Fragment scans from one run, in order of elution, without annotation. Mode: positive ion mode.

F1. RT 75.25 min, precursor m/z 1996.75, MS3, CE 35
ms2 = [(1824.7283,52),(1862.2683,96),(1920.0061,21),(1936.3210,39),(1952.8621,18),(1972.1912,20),(1975.5090,27),(1978.3630,57),(1986.2615,60),(1988.5398,100)]

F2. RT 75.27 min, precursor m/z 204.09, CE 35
ms2 = [(95.8690,18),(113.9799,64),(126.0059,22),(138.0154,36),(143.9473,12),(145.0000,3),(150.0347,10),(156.0239,23),(167.9982,100),(186.0141,34)]

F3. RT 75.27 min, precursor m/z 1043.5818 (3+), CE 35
ms2 = [(1827.6425,15),(1885.4827,17),(1894.6022,15),(1912.4550,15),(1926.6573,59),(1966.5026,100),(1970.7994,16),(1980.3131,31),(1982.6002,25),(1993.9928,75)]

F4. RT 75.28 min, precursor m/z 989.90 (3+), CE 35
ms2 = [(959.9236,27),(1365.6390,20),(1915.9244,33),(1954.9613,25),(1960.6584,100),(1971.2982,30),(1976.0226,33),(1982.3038,27),(1994.5452,29),(1998.5973,33)]

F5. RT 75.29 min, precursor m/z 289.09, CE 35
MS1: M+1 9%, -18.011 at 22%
ms2 = [(126.9122,100),(168.8674,11),(198.9510,13),(222.9748,14),(228.9527,8),(243.0054,11),(253.1880,16),(260.8423,9),(270.9089,92),(280.1677,68)]

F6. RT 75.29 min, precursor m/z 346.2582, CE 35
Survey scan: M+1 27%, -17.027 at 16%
ms2 = [(165.1655,18),(185.1753,23),(235.1444,38),(241.1095,53),(275.2742,93),(293.1843,43),(297.0163,17),(301.8182,22),(328.2243,100),(329.2049,46)]

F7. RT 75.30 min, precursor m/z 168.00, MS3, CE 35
ms2 = [(98.1413,4),(110.0217,67),(122.0878,10),(125.9756,68),(127.0554,26),(137.9634,43),(150.0617,100)]

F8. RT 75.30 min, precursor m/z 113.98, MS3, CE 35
ms2 = [(95.9620,100)]

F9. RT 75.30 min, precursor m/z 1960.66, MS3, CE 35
ms2 = [(1864.6064,18),(1870.1963,53),(1892.4185,17),(1900.1145,17),(1920.5215,35),(1933.4617,19),(1940.1101,32),(1941.8774,26),(1942.7549,100),(1957.8044,18)]

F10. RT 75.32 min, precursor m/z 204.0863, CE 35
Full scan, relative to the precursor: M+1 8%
ms2 = [(95.9276,13),(114.0042,72),(126.0516,20),(137.9747,31),(143.9325,12),(149.9403,8),(156.0273,18),(167.9937,100),(186.0763,32)]

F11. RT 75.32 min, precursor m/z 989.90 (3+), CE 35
ms2 = [(1935.5906,15),(1962.4677,8),(1965.2167,13),(1968.8502,16),(1970.7928,12),(1982.1530,13),(1985.9636,16),(1989.9265,12),(1991.4235,10),(1999.7643,100)]

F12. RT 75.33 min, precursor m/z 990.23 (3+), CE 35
ms2 = [(960.0154,16),(1846.0583,19),(1923.0468,22),(1946.0964,16),(1965.5311,18),(1976.7878,13),(1991.1937,12),(1994.3342,47),(1996.6466,100),(1998.1400,13)]

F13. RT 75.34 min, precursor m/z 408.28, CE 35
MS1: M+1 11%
ms2 = [(228.1306,32),(257.0947,100),(299.6909,37),(313.1049,58),(352.3828,46),(404.1608,37)]

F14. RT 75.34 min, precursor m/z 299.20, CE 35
ms2 = [(119.0964,7),(145.0907,100),(159.1613,9),(161.0950,6),(171.1903,14),(193.0152,8),(211.1028,8),(253.2992,22),(281.1791,42),(284.2259,12)]

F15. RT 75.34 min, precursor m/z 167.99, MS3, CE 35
ms2 = [(99.2285,7),(109.8665,100),(122.0168,9),(126.0233,44),(127.0292,8),(138.0017,23),(140.1986,4),(149.8629,41),(156.6665,5)]

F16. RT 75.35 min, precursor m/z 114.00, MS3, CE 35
ms2 = [(85.9964,5),(95.8924,100)]

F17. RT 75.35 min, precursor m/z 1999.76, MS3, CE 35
ms2 = [(1888.1824,30),(1927.5830,19),(1940.1121,31),(1960.9524,26),(1969.6052,27),(1980.5352,100),(1984.3989,16),(1988.9031,71),(1993.3044,14),(1995.5820,18)]

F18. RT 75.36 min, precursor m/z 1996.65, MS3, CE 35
ms2 = [(1912.1848,63),(1924.6780,29),(1957.9287,13),(1963.6523,100),(1971.6853,23),(1974.3474,18),(1983.3730,45),(1986.2654,22),(1989.4407,57),(1990.4592,25)]

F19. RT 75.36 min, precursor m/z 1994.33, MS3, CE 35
ms2 = [(1917.8384,100),(1947.1621,75),(1954.2307,25),(1958.3127,45),(1972.1016,70),(1977.6538,26),(1979.0222,77),(1981.9280,34),(1989.9294,28),(1991.4050,30)]

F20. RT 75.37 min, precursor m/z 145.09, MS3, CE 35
ms2 = [(105.0920,52),(117.1182,13),(130.0684,100)]

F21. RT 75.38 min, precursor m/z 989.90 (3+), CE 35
ms2 = [(1815.3113,22),(1838.0065,12),(1945.5159,14),(1966.4674,17),(1972.0499,45),(1972.9290,19),(1974.8031,13),(1979.1315,33),(1982.1798,100),(1987.7507,67)]

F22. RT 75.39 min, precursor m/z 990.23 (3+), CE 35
ms2 = [(1869.6160,26),(1947.1766,43),(1962.1910,23),(1973.4133,27),(1978.4286,100),(1982.8573,22),(1989.5619,49),(1993.3030,27),(1997.6483,52),(1999.1864,27)]

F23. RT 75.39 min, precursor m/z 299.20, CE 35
ms2 = [(130.0465,6),(145.0552,100),(146.9856,20),(156.8840,9),(161.1320,8),(171.0480,24),(211.1829,23),(253.3034,34),(281.2210,69),(284.0675,8)]

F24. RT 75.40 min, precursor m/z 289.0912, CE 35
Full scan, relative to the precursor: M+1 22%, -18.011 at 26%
ms2 = [(84.9471,6),(126.9357,43),(162.8209,5),(169.1215,6),(181.0500,4),(204.9770,6),(211.1678,4),(228.7568,5),(252.9803,13),(271.2016,100)]

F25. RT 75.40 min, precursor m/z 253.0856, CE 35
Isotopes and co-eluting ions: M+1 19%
ms2 = [(93.0888,23),(130.1418,52),(151.0502,28),(151.8791,52),(164.8042,49),(180.1262,34),(205.8864,89),(210.0224,95),(216.1766,39),(239.1464,100)]

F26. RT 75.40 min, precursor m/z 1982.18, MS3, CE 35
ms2 = [(1941.5510,33),(1942.3342,90),(1948.0190,38),(1950.6345,83),(1955.3164,31),(1962.2336,30),(1969.5432,25),(1971.2866,100),(1977.8547,38),(1978.6523,38)]

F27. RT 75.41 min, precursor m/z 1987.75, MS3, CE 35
ms2 = [(1919.5125,26),(1934.8171,54),(1942.1414,25),(1961.4495,43),(1966.0273,24),(1969.5110,63),(1971.0725,41),(1973.7441,73),(1975.8708,56),(1985.1392,100)]

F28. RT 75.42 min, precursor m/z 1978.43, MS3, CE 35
ms2 = [(1815.7332,16),(1905.7444,14),(1928.2595,12),(1931.1941,13),(1932.4109,12),(1962.2236,21),(1964.1316,33),(1968.6755,58),(1973.5830,100),(1978.4055,26)]

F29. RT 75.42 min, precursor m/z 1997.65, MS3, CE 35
ms2 = [(1883.6328,65),(1923.5295,57),(1929.8152,76),(1937.8521,100),(1951.9905,62),(1953.7832,45),(1978.8059,45),(1989.5879,48),(1993.7371,47),(1995.1340,44)]

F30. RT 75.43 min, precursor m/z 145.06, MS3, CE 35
ms2 = [(102.8664,17),(116.9584,25),(128.0558,29),(128.9918,52),(130.0564,100)]

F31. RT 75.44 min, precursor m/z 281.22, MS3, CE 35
ms2 = [(98.6391,16),(121.0235,76),(141.0590,41),(163.0486,72),(183.0095,30),(205.0466,6),(210.9814,27),(237.2029,21),(253.2354,56),(263.2054,100)]

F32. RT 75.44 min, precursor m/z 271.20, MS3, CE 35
ms2 = [(144.8111,17),(162.7436,13),(172.9154,24),(210.9113,11),(214.8539,15),(240.6137,37),(243.0643,32),(253.1543,100),(262.2715,28)]

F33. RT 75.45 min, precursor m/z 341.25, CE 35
ms2 = [(305.2333,4),(323.2556,100)]

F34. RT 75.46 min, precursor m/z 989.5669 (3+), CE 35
ms2 = [(960.0393,47),(1365.9688,23),(1941.0511,14),(1944.5175,14),(1956.9933,14),(1965.3250,100),(1968.3616,18),(1994.4929,14),(1995.6312,12),(1996.5316,24)]

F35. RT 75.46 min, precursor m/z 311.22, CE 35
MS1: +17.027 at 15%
ms2 = [(185.1096,9),(221.1107,3),(233.2147,4),(249.1822,4),(253.1418,5),(265.2780,4),(275.2154,5),(293.1872,100)]

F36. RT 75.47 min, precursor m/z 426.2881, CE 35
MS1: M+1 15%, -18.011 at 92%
ms2 = [(183.0461,15),(263.1216,24),(281.1526,26),(298.8433,23),(314.1686,18),(370.7075,48),(381.0921,23),(382.1423,25),(408.0810,100),(416.6699,33)]

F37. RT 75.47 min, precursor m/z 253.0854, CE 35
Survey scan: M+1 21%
ms2 = [(127.1177,12),(151.0261,100),(152.0136,42),(218.2736,35),(223.1612,15),(225.0643,17),(226.1156,56),(236.2572,40),(238.2591,13),(239.2530,26)]

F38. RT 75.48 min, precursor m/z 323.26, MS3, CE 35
ms2 = [(135.0230,13),(169.0925,18),(182.9825,18),(197.1208,15),(211.1976,10),(245.2518,22),(247.1063,30),(287.4095,10),(291.4097,17),(305.3033,100)]

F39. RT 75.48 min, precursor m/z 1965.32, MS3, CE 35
ms2 = [(1889.6682,22),(1912.5203,26),(1921.2542,17),(1928.6973,73),(1933.7585,94),(1943.4006,48),(1949.8784,28),(1953.7915,100),(1958.4753,40),(1963.1172,34)]

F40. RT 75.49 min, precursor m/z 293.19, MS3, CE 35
ms2 = [(140.7883,12),(151.2224,17),(167.1584,11),(198.0305,14),(199.0279,14),(201.1452,12),(209.3497,13),(235.0816,29),(265.2935,30),(275.2641,100)]

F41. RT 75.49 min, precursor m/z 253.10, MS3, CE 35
ms2 = [(78.8865,100),(151.0293,61),(201.1095,83)]

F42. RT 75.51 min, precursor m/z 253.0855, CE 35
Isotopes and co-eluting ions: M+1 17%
ms2 = [(102.8959,8),(128.9860,12),(151.0208,100),(185.1066,7),(188.9695,10),(206.8756,10),(216.9436,9),(225.1485,19),(235.1258,91),(237.9770,16)]

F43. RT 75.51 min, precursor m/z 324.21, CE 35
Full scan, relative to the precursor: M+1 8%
ms2 = [(212.0683,3),(268.1577,100)]

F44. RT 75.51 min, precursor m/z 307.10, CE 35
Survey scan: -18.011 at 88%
ms2 = [(126.9192,9),(145.0295,59),(211.1750,12),(216.8347,11),(240.9387,8),(242.9779,15),(252.9255,10),(261.1600,11),(271.0273,25),(289.0539,100)]

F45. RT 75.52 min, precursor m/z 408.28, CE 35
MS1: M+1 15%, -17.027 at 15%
ms2 = [(240.0254,19),(318.2225,47),(337.1632,40),(338.2350,32),(355.0724,44),(359.1921,17),(372.8321,49),(389.9371,100),(391.3388,55),(399.4031,42)]

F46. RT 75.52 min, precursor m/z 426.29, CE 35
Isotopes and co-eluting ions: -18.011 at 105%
ms2 = [(257.1839,10),(330.8809,9),(336.4034,12),(358.3602,10),(391.2009,17),(396.2581,11),(405.3661,8),(407.9258,19),(408.6830,100),(410.9572,10)]

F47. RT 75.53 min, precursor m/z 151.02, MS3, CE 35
ms2 = [(123.0056,100)]

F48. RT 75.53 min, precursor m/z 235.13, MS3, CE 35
ms2 = [(78.9769,15),(123.1547,13),(134.8194,37),(147.3987,100),(163.3924,51),(174.9043,82),(193.2062,70),(199.8376,46),(207.0301,92),(217.1779,78)]

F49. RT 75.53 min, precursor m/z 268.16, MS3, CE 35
ms2 = [(212.0638,100),(252.2168,8)]

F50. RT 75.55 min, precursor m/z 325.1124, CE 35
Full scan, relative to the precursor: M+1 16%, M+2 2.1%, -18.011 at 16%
ms2 = [(144.9533,8),(247.2404,7),(253.0693,9),(258.7477,12),(268.2153,59),(269.2972,66),(271.0510,31),(287.8354,6),(288.8757,100),(307.1005,28)]

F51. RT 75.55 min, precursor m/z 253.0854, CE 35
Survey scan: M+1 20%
ms2 = [(151.0327,100),(152.0792,12),(181.1758,10),(193.0612,7),(211.0340,7),(217.1430,15),(224.8062,9),(235.1022,44),(238.0401,26),(239.1912,10)]

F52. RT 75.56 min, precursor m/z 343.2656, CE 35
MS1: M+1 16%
ms2 = [(307.1402,5),(325.2670,100)]

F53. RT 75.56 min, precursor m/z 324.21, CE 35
ms2 = [(268.1591,100)]

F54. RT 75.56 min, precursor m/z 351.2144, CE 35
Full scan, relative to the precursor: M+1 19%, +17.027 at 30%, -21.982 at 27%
ms2 = [(195.0750,7),(223.2052,5),(235.2366,9),(237.0474,15),(249.1862,5),(263.2139,16),(277.2105,13),(291.3287,30),(315.2006,18),(333.1557,100)]

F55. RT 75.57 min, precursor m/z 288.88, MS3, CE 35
ms2 = [(83.0265,16),(128.8313,16),(152.9457,42),(173.1142,37),(195.0838,62),(221.2924,100),(241.1249,25),(252.9730,44),(270.7874,28),(283.4221,50)]

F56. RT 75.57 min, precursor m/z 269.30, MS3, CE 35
ms2 = [(212.0782,36),(213.0124,100),(253.1120,5)]

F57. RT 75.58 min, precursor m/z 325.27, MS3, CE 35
ms2 = [(116.9908,8),(147.4141,6),(151.0609,6),(154.9770,9),(197.0603,9),(243.2927,6),(247.3530,28),(251.1645,12),(265.2877,9),(307.3403,100)]

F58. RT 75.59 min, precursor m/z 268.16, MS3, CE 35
ms2 = [(212.1149,100),(252.1849,7)]

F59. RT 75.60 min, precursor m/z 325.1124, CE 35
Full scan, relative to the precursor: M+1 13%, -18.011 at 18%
ms2 = [(144.8210,12),(163.0389,7),(235.0739,5),(253.1322,8),(258.7743,21),(268.1902,93),(269.1276,81),(271.1317,19),(288.9243,100),(307.1240,26)]

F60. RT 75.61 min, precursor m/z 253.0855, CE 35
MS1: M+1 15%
ms2 = [(150.9890,100),(193.0061,12),(194.2208,7),(197.2021,11),(207.1485,14),(217.1044,45),(225.2474,16),(234.9524,69),(238.0218,17),(238.9630,11)]

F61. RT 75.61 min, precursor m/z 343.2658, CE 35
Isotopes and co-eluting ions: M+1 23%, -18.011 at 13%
ms2 = [(325.2505,100)]

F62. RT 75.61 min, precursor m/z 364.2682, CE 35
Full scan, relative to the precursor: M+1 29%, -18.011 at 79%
ms2 = [(172.1726,25),(203.1156,33),(274.0992,44),(275.0457,47),(282.3260,19),(305.1275,46),(328.6667,27),(343.9491,19),(346.1397,100),(347.0962,36)]

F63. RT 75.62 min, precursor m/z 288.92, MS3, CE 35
ms2 = [(221.5679,100),(241.1014,63),(253.1667,62),(271.2701,34)]

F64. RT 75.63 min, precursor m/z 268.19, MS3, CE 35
ms2 = [(212.1469,100),(251.9952,9)]

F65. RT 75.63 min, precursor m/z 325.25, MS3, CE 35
ms2 = [(123.2261,7),(135.0194,11),(143.0841,14),(154.9473,8),(165.1719,7),(168.9232,12),(225.3526,13),(247.2165,25),(289.0863,12),(307.2869,100)]

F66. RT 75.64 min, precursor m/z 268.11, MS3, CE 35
ms2 = [(212.0866,100),(252.2225,8)]

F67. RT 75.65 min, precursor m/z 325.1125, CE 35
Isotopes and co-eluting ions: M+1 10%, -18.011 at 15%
ms2 = [(144.9061,7),(162.8145,11),(253.0051,8),(258.9655,7),(268.2425,100),(269.2513,85),(271.0406,41),(288.3320,14),(289.0132,95),(307.2228,43)]

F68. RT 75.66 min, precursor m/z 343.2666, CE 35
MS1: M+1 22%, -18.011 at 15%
ms2 = [(294.3333,4),(325.3652,100)]

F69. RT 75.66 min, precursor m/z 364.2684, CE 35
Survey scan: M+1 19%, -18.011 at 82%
ms2 = [(108.9674,22),(152.8237,14),(164.9545,18),(203.0980,24),(259.0133,35),(275.2272,48),(323.2421,14),(328.2391,15),(346.1637,100),(347.2676,28)]

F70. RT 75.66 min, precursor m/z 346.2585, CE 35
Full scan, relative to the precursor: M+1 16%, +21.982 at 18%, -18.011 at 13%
ms2 = [(123.1113,19),(177.1755,29),(227.2090,61),(238.9719,21),(249.1518,42),(271.2216,17),(275.2260,53),(328.1106,100),(328.7713,17),(337.2634,74)]

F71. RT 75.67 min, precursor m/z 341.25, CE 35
ms2 = [(148.9891,5),(160.8784,3),(178.8903,4),(271.2748,3),(285.0926,4),(323.3227,100)]

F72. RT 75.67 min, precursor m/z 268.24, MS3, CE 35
ms2 = [(167.7102,5),(212.0526,100),(252.0257,6)]

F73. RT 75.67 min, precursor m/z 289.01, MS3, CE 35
ms2 = [(142.5582,15),(177.0889,27),(179.0824,25),(199.1006,21),(213.1991,30),(223.0978,44),(253.0042,28),(270.9683,100)]

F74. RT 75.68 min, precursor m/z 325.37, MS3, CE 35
ms2 = [(109.1952,9),(121.0212,10),(122.9647,14),(150.8839,8),(197.0110,11),(199.1437,9),(213.1128,9),(225.2119,11),(247.3321,32),(307.3651,100)]

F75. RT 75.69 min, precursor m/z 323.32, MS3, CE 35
ms2 = [(181.0788,23),(183.0070,30),(227.1372,23),(247.2440,23),(257.1551,20),(277.2439,19),(287.2117,24),(291.2612,19),(295.3288,19),(305.3746,100)]

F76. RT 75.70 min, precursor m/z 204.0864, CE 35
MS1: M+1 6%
ms2 = [(95.9133,19),(96.9441,4),(113.9451,69),(126.0065,27),(137.9267,28),(143.9108,16),(149.9608,8),(156.0224,20),(168.0156,100),(186.0606,36)]

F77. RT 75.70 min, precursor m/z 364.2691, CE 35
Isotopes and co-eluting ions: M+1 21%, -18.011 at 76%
ms2 = [(127.0193,15),(135.0396,16),(161.1238,17),(203.1333,22),(273.3442,24),(274.1818,49),(319.7309,14),(322.1014,21),(328.7488,21),(346.1693,100)]

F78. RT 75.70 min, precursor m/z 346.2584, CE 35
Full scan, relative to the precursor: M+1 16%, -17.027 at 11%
ms2 = [(164.9515,17),(223.0654,17),(227.0791,23),(241.0857,16),(275.3210,32),(293.3100,57),(310.1893,41),(311.0583,23),(328.2541,100),(329.0976,33)]

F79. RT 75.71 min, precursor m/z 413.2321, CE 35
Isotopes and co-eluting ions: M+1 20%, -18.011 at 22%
ms2 = [(255.1132,16),(265.1091,19),(283.0669,14),(297.1960,18),(339.2525,17),(355.2528,15),(367.2821,14),(377.4194,22),(395.4006,100),(403.9529,17)]

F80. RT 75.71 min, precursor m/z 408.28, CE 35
ms2 = [(236.2976,36),(255.0761,25),(278.1591,21),(285.1376,41),(318.2894,57),(355.3162,25),(362.1978,41),(377.2318,32),(390.1737,100),(398.9915,62)]

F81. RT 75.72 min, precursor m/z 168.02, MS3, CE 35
ms2 = [(80.9036,4),(109.9843,89),(121.8931,14),(125.8561,67),(126.8185,50),(137.9231,23),(149.9471,100)]

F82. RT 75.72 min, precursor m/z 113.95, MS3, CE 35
ms2 = [(95.8532,100)]

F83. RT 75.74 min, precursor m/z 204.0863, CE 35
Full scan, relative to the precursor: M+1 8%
ms2 = [(95.8858,18),(113.9140,72),(125.9872,23),(127.0469,5),(137.9077,33),(143.9073,16),(150.0106,10),(156.0548,19),(167.9442,100),(186.0951,34)]

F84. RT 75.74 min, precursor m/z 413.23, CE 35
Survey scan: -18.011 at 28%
ms2 = [(226.9346,8),(241.0447,18),(255.1989,17),(303.1459,9),(313.1134,9),(317.3093,10),(367.1631,10),(377.3183,35),(391.0323,8),(395.2178,100)]

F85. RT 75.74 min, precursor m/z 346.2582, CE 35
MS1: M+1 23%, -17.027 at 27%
ms2 = [(152.9322,13),(225.0869,18),(227.0930,18),(239.1556,25),(241.1717,20),(265.2701,16),(293.2641,16),(315.1050,15),(328.2605,100),(329.0550,46)]

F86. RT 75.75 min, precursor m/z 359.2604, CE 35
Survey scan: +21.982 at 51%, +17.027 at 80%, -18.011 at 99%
ms2 = [(187.0458,5),(203.2430,6),(251.2746,54),(258.0243,28),(269.2603,6),(274.1373,8),(279.1284,12),(281.3475,5),(316.3652,7),(341.3566,100)]

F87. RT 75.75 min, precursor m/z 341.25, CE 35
ms2 = [(191.0662,4),(205.2004,4),(305.3280,6),(323.2755,100),(332.1241,4)]

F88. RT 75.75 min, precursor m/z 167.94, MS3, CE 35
ms2 = [(52.6580,6),(109.9976,63),(126.0742,66),(126.9520,6),(138.0423,21),(140.0684,10),(149.9876,100)]

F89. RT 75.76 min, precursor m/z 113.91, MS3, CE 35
ms2 = [(95.9132,100)]

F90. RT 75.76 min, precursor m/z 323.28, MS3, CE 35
ms2 = [(113.3444,21),(133.1510,39),(149.0615,34),(182.8892,25),(245.2899,47),(247.3055,69),(267.0448,30),(277.1111,31),(295.3714,45),(305.0545,100)]

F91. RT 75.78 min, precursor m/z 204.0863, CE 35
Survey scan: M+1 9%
ms2 = [(95.9194,16),(113.8799,68),(126.0042,25),(126.9809,3),(137.9801,36),(143.9976,12),(149.9534,8),(155.9584,19),(167.9183,100),(186.0636,31)]

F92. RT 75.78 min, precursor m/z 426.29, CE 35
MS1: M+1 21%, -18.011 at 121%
ms2 = [(135.0580,17),(291.9433,16),(321.7452,14),(339.2498,19),(353.2086,14),(366.9810,29),(380.1593,16),(395.2065,17),(408.2122,100),(409.3706,27)]

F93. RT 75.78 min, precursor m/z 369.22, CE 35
ms2 = [(125.0683,18),(207.1265,29),(221.1525,18),(267.2470,24),(281.1935,100),(295.1615,23),(297.1488,21),(309.3242,30),(335.4135,21),(351.1794,87)]

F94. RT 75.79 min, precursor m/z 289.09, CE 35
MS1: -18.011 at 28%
ms2 = [(126.9620,88),(161.1431,7),(210.9523,8),(225.1889,8),(235.0137,6),(241.1549,18),(243.0888,9),(253.0736,43),(271.0552,100),(280.1280,37)]

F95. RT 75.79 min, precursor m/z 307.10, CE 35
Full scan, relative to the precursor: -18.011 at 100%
ms2 = [(145.0410,56),(150.9503,10),(163.0297,25),(229.2074,8),(243.0758,13),(250.3069,14),(261.1637,22),(271.0673,37),(289.0002,100),(289.8879,8)]

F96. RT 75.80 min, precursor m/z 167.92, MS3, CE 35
ms2 = [(80.0590,6),(109.9490,94),(126.0107,100),(127.0331,18),(137.8705,46),(150.0026,44)]

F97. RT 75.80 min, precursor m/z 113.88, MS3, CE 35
ms2 = [(95.9172,100)]

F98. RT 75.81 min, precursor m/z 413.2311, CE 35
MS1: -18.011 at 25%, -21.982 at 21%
ms2 = [(235.2600,14),(241.2554,13),(242.9511,13),(256.9889,32),(268.9998,12),(278.9929,13),(301.2310,23),(311.1989,16),(319.2171,24),(395.3399,100)]

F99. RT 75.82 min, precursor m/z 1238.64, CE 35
ms2 = [(1118.3667,100),(1211.4669,46)]

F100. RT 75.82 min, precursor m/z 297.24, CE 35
ms2 = [(183.0727,6),(187.0579,7),(197.0832,7),(223.1475,6),(239.1410,12),(243.2730,23),(251.1667,8),(260.9851,15),(279.1749,100),(288.0047,15)]

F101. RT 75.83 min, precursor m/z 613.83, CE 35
ms2 = [(205.0129,45),(210.8691,25),(313.2790,24),(382.3467,32),(397.1545,63),(460.4064,24),(486.0677,47),(524.1315,52),(538.2864,27),(595.6718,100)]

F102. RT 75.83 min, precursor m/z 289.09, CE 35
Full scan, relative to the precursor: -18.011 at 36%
ms2 = [(127.0135,63),(145.0479,6),(193.1329,6),(210.9792,8),(219.0048,7),(234.9480,6),(241.1423,6),(242.9382,12),(253.0852,20),(271.0798,100)]

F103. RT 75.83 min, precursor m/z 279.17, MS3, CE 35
ms2 = [(135.0516,21),(141.1323,10),(147.2120,8),(155.0938,9),(175.2617,20),(194.9688,11),(221.1635,27),(237.2398,22),(243.1475,11),(261.2552,100)]

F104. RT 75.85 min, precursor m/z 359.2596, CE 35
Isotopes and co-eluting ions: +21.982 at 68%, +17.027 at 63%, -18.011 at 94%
ms2 = [(251.2318,18),(265.3307,7),(341.2896,100)]

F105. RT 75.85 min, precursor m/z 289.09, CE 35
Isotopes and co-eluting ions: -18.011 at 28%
ms2 = [(127.0099,86),(145.0806,13),(199.0496,12),(200.1694,9),(229.2234,12),(248.2378,9),(253.0670,38),(262.1305,10),(271.0678,100),(280.0133,37)]

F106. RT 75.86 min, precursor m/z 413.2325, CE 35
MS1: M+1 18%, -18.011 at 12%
ms2 = [(213.0367,11),(226.1501,12),(237.1925,12),(241.0533,15),(271.2353,32),(283.0991,12),(323.2064,19),(339.3155,13),(377.2986,24),(395.3809,100)]

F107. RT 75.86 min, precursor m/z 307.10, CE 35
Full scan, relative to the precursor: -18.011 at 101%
ms2 = [(144.9698,57),(194.8235,4),(199.0778,10),(229.2918,5),(243.0918,5),(246.8332,4),(253.1537,7),(261.0191,12),(271.0415,33),(289.1202,100)]

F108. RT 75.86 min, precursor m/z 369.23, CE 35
ms2 = [(193.1517,13),(221.0508,29),(239.1917,15),(254.9218,14),(267.1316,16),(281.2060,100),(305.1670,13),(309.3810,17),(323.2796,20),(350.7859,15)]

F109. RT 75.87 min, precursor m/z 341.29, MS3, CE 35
ms2 = [(106.9341,26),(134.6434,24),(175.1148,15),(241.4312,17),(247.3008,35),(251.4973,22),(267.1744,43),(281.4744,22),(312.9801,33),(323.3629,100)]

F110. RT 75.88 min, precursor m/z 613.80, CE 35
ms2 = [(280.1760,66),(281.3513,58),(390.9194,39),(467.1550,100),(474.1791,29),(523.7243,98),(567.1407,46),(567.7569,95),(595.6420,87),(596.3683,63)]

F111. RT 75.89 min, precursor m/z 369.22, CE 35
ms2 = [(207.0504,21),(221.1768,26),(235.1813,34),(249.0426,43),(253.0745,29),(281.1788,100),(295.3383,20),(309.2475,36),(327.2296,35),(351.2524,85)]

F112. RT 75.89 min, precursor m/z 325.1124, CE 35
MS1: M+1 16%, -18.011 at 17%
ms2 = [(163.9666,9),(218.0775,9),(236.1653,12),(248.2056,13),(259.9105,10),(269.1484,100),(270.3073,26),(289.8538,66),(307.6686,31),(317.8427,16)]

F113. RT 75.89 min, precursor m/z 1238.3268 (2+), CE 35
ms2 = [(1940.0370,26),(1950.3131,54),(1955.7430,27),(1968.9508,24),(1973.5471,32),(1987.2047,25),(1991.8958,100),(1994.0822,77),(1995.9958,33),(1997.6707,36)]

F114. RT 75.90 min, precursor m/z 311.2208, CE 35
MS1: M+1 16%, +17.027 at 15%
ms2 = [(185.0423,11),(193.0809,3),(221.1722,5),(253.2530,3),(265.0092,6),(275.3401,13),(293.1778,100)]

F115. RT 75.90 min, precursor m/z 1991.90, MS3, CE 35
ms2 = [(1882.5327,100),(1921.3640,30),(1935.0266,33),(1946.3726,84),(1948.7776,48),(1961.8601,34),(1969.7842,32),(1984.0762,90),(1987.3992,32),(1989.6902,25)]

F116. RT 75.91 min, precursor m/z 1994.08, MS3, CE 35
ms2 = [(1904.9758,26),(1909.9734,27),(1915.3621,56),(1954.9387,100),(1959.4062,24),(1960.0530,27),(1971.0671,33),(1984.9309,23),(1986.4421,26),(1988.6211,43)]

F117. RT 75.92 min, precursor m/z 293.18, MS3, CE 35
ms2 = [(120.8977,10),(151.4363,14),(196.9248,11),(207.2407,19),(217.0903,11),(219.3390,10),(221.0633,12),(235.1542,46),(251.2288,14),(275.1949,100)]

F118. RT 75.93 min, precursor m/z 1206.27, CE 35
ms2 = [(767.8444,15),(1187.9067,100)]

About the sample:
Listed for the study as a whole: food metagenome, blank sample
MS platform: LTQ-FT (Thermo Fisher Scientific)
Sample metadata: organism: food metagenome; food: Honey
Dataset: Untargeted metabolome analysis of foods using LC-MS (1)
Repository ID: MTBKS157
